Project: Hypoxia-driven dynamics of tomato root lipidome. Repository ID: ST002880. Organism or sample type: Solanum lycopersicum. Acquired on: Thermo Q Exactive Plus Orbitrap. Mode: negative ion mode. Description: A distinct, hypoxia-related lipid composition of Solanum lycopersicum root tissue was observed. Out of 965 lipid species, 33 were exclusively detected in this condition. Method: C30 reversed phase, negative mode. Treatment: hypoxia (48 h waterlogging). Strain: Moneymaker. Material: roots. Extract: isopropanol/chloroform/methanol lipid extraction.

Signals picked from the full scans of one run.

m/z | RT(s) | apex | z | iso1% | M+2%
144.9175 | 424 | 7.5e4 | - | - | -
144.9280 | 424 | 6.8e4 | - | - | -
112.9460 | 424 | 8.6e4 | - | - | -
144.8669 | 424 | 6.8e4 | - | - | -
100.9245 | 425 | 2.9e5 | - | - | -
134.9206 | 425 | 1.4e5 | - | - | -
115.9148 | 425 | 7.2e4 | - | - | -
113.0229 | 426 | 1.1e5 | - | - | -
115.9150 | 429 | 8.9e4 | - | - | -
144.9164 | 429 | 8.7e4 | - | - | -
144.9279 | 429 | 7.1e4 | - | - | -
113.0237 | 430 | 8.6e4 | - | - | -
112.9457 | 430 | 9.4e4 | - | - | -
605.4060 | 430 | 5.8e4 | 1 | 39 | -
561.3795 | 431 | 2.6e5 | 1 | 39 | 11
133.9223 | 433 | 4.5e5 | - | - | -
117.9177 | 433 | 4.1e5 | - | - | -
102.9305 | 433 | 9.8e4 | - | - | -
115.9155 | 433 | 6.7e4 | - | - | -
112.9448 | 433 | 8.1e4 | - | - | -
112.9804 | 433 | 8.1e4 | - | - | -
144.9169 | 435 | 8.0e4 | - | - | -
115.9151 | 435 | 7.5e4 | - | - | -
113.0230 | 436 | 1.2e5 | - | - | -
115.9152 | 437 | 7.6e4 | - | - | -
117.9177 | 438 | 3.1e5 | - | - | -
115.9599 | 441 | 7.5e4 | - | - | -
144.9281 | 441 | 7.4e4 | - | - | -
133.9223 | 443 | 4.5e5 | - | - | -
130.9277 | 443 | 2.2e5 | - | - | -
112.9803 | 443 | 9.1e4 | - | - | -
144.9165 | 443 | 7.4e4 | - | - | -
113.0238 | 443 | 8.2e4 | - | - | -
112.9452 | 445 | 1.0e5 | - | - | -
115.8789 | 445 | 8.1e4 | - | - | -
115.9153 | 445 | 7.6e4 | - | - | -
112.9805 | 445 | 9.3e4 | - | - | -
112.9808 | 446 | 9.1e4 | - | - | -
115.9605 | 446 | 7.2e4 | - | - | -
117.9177 | 446 | 3.7e5 | - | - | -
115.9158 | 446 | 7.4e4 | - | - | -
610.4089 | 448 | 8.3e4 | 1 | 35 | -
101.9227 | 450 | 9.2e4 | - | - | -
156.9800 | 450 | 4.4e5 | - | - | -
114.9327 | 450 | 3.1e5 | - | - | -
118.9314 | 450 | 6.3e4 | - | - | -
137.0232 | 450 | 5.9e4 | - | - | -
113.9875 | 451 | 3.5e5 | - | - | -
113.0229 | 451 | 1.5e5 | - | - | -
115.9593 | 451 | 8.2e4 | - | - | -
115.9150 | 451 | 8.2e4 | - | - | -
144.9782 | 451 | 7.4e4 | - | - | -
144.9164 | 452 | 7.5e4 | - | - | -
158.9896 | 452 | 7.5e4 | - | - | -
112.9463 | 452 | 1.1e5 | - | - | -
115.8800 | 452 | 7.4e4 | - | - | -
144.8672 | 452 | 6.1e4 | - | - | -
606.4095 | 453 | 7.0e4 | - | - | -
117.9177 | 453 | 3.6e5 | - | - | -
112.9800 | 453 | 1.2e5 | - | - | -
158.9675 | 453 | 5.7e4 | - | - | -
100.9245 | 454 | 3.0e5 | - | - | -
159.0391 | 454 | 5.6e4 | - | - | -
832.5352 | 455 | 7.5e4 | 1 | 55 | -
137.0232 | 455 | 5.6e4 | - | - | -
605.4061 | 456 | 1.8e5 | - | - | -
112.9874 | 456 | 1.1e5 | - | - | -
113.9875 | 457 | 4.0e5 | - | - | -
173.9253 | 457 | 2.4e5 | - | - | -
112.9883 | 457 | 1.1e5 | - | - | -
655.4431 | 457 | 1.0e5 | 1 | 37 | -
158.9812 | 457 | 6.7e4 | - | - | -
100.9245 | 459 | 2.5e5 | - | - | -
792.4822 | 459 | 2.3e5 | 1 | 46 | 12
115.9150 | 459 | 7.1e4 | - | - | -
580.3622 | 462 | 2.7e5 | 1 | 32 | 8
112.9802 | 462 | 1.1e5 | - | - | -
112.9463 | 462 | 1.1e5 | - | - | -
449.3638 | 462 | 8.6e4 | 1 | 32 | -
115.9150 | 462 | 8.3e4 | - | - | -
144.8671 | 462 | 6.4e4 | - | - | -
522.3565 | 463 | 3.2e5 | 1 | 29 | 7
113.0233 | 463 | 1.4e5 | - | - | -
130.9277 | 465 | 2.1e5 | - | - | -
158.9813 | 465 | 6.7e4 | - | - | -
117.9177 | 466 | 3.8e5 | - | - | -
113.9875 | 466 | 3.8e5 | - | - | -
114.9327 | 466 | 3.4e5 | - | - | -
100.9245 | 466 | 3.3e5 | - | - | -
112.9450 | 466 | 1.1e5 | - | - | -
115.8786 | 466 | 8.9e4 | - | - | -
734.4767 | 466 | 7.4e4 | 1 | 51 | -
158.9677 | 466 | 6.7e4 | - | - | -
158.9090 | 466 | 5.9e4 | - | - | -
842.5541 | 467 | 6.8e4 | - | - | -
923.5058 | 468 | 7.5e4 | 1 | 55 | -
112.9882 | 469 | 1.3e5 | - | - | -
236.0826 | 470 | 5.5e4 | - | - | -
113.0228 | 470 | 1.6e5 | - | - | -
744.4828 | 470 | 8.3e4 | - | - | -
117.9177 | 471 | 3.2e5 | - | - | -
112.9807 | 472 | 1.0e5 | - | - | -
840.5399 | 475 | 1.5e5 | 1 | 57 | -
144.9166 | 475 | 6.8e4 | - | - | -
158.9678 | 475 | 5.5e4 | - | - | -
112.9802 | 475 | 1.2e5 | - | - | -
327.2905 | 476 | 1.6e5 | - | - | -
113.0238 | 476 | 1.0e5 | - | - | -
112.9880 | 477 | 1.0e5 | - | - | -
130.9277 | 477 | 1.8e5 | - | - | -
704.4297 | 477 | 1.5e5 | 1 | 46 | -
729.1782 | 479 | 1.3e5 | 1 | 59 | 44
112.9458 | 479 | 1.2e5 | - | - | -
754.5029 | 480 | 6.0e4 | - | - | -
213.9102 | 482 | 1.6e5 | - | - | -
669.4586 | 482 | 1.5e5 | 1 | 35 | 11
113.0228 | 483 | 1.5e5 | - | - | -
274.8958 | 483 | 6.4e4 | - | - | -
118.9314 | 483 | 5.5e4 | - | - | -
197.8559 | 483 | 5.5e4 | - | - | -
112.9445 | 484 | 8.8e4 | - | - | -
114.9327 | 484 | 2.8e5 | - | - | -
744.4820 | 484 | 7.3e4 | 1 | 51 | -
115.8783 | 484 | 7.3e4 | - | - | -
144.8650 | 484 | 6.4e4 | - | - | -
117.9177 | 485 | 3.0e5 | - | - | -
100.9245 | 485 | 2.9e5 | - | - | -
260.8990 | 488 | 1.2e5 | - | - | -
112.9804 | 488 | 1.1e5 | - | - | -
752.4873 | 488 | 1.0e5 | - | - | -
115.9152 | 488 | 9.9e4 | - | - | -
399.3479 | 488 | 9.6e4 | 1 | 24 | -
198.8637 | 488 | 8.1e4 | - | - | -
118.9314 | 488 | 7.6e4 | - | - | -
259.9006 | 489 | 4.3e5 | 1 | 8 | -
115.9605 | 489 | 1.0e5 | - | - | -
429.1896 | 490 | 1.9e5 | - | - | -
542.1646 | 490 | 8.3e4 | 1 | 39 | -
114.9327 | 491 | 3.9e5 | - | - | -
113.0232 | 491 | 1.3e5 | - | - | -
144.9162 | 491 | 9.5e4 | - | - | -
116.9237 | 491 | 7.7e4 | - | - | -
256.9062 | 492 | 2.2e5 | - | - | -
201.8584 | 492 | 1.9e5 | - | - | -
115.9151 | 492 | 1.1e5 | - | - | -
115.9594 | 492 | 1.1e5 | - | - | -
210.9159 | 492 | 9.3e4 | - | - | -
144.9789 | 492 | 8.6e4 | - | - | -
160.8915 | 492 | 7.2e4 | - | - | -
794.4975 | 492 | 6.5e4 | 1 | 54 | -
130.9277 | 493 | 3.3e5 | - | - | -
342.8549 | 493 | 1.6e5 | - | - | -
162.8924 | 493 | 1.1e5 | - | - | -
158.9672 | 493 | 9.7e4 | - | - | -
294.9503 | 493 | 8.0e4 | - | - | -
332.8266 | 493 | 6.1e4 | - | - | -
160.9344 | 494 | 2.6e5 | - | - | -
336.8557 | 494 | 1.1e5 | - | - | -
156.8938 | 494 | 6.7e4 | - | - | -
134.9206 | 495 | 1.8e5 | - | - | -
118.9351 | 495 | 1.3e5 | - | - | -
159.9380 | 495 | 6.8e4 | - | - | -
146.9379 | 495 | 6.7e4 | - | - | -
954.5512 | 495 | 5.8e4 | - | - | -
280.8983 | 496 | 1.5e5 | - | - | -
160.8916 | 496 | 7.2e4 | - | - | -
137.0232 | 496 | 6.3e4 | - | - | -
412.1924 | 496 | 6.3e4 | - | - | -
202.8567 | 496 | 6.1e4 | - | - | -
114.9327 | 497 | 4.4e5 | - | - | -
131.9144 | 497 | 3.2e5 | - | - | -
219.8781 | 497 | 3.2e5 | - | - | -
248.9603 | 497 | 2.8e5 | - | - | -
160.9173 | 497 | 2.2e5 | - | - | -
102.9305 | 497 | 1.4e5 | - | - | -
271.0161 | 497 | 1.2e5 | - | - | -
112.9456 | 497 | 1.1e5 | - | - | -
101.9227 | 497 | 1.1e5 | - | - | -
112.9804 | 497 | 1.1e5 | - | - | -
184.8890 | 497 | 1.0e5 | 1 | 17 | -
135.8936 | 497 | 9.9e4 | - | - | -
261.9142 | 497 | 9.0e4 | - | - | -
317.0058 | 497 | 6.1e4 | - | - | -
332.8554 | 497 | 5.8e4 | - | - | -
216.8791 | 498 | 3.3e5 | - | - | -
136.8904 | 498 | 2.9e5 | - | - | -
593.4061 | 498 | 2.1e5 | 1 | 39 | -
953.5483 | 498 | 9.1e4 | - | - | -
144.9166 | 498 | 8.7e4 | - | - | -
134.9206 | 499 | 2.0e5 | - | - | -
188.8870 | 499 | 1.1e5 | - | - | -
159.0388 | 499 | 1.0e5 | - | - | -
160.9900 | 499 | 7.2e4 | - | - | -
220.8770 | 499 | 4.1e5 | - | - | -
130.9277 | 499 | 3.6e5 | - | - | -
221.8783 | 499 | 2.1e5 | - | - | -
224.8798 | 499 | 2.1e5 | - | - | -
190.8876 | 499 | 1.4e5 | - | - | -
115.9227 | 499 | 9.1e4 | - | - | -
188.9488 | 499 | 5.8e4 | - | - | -
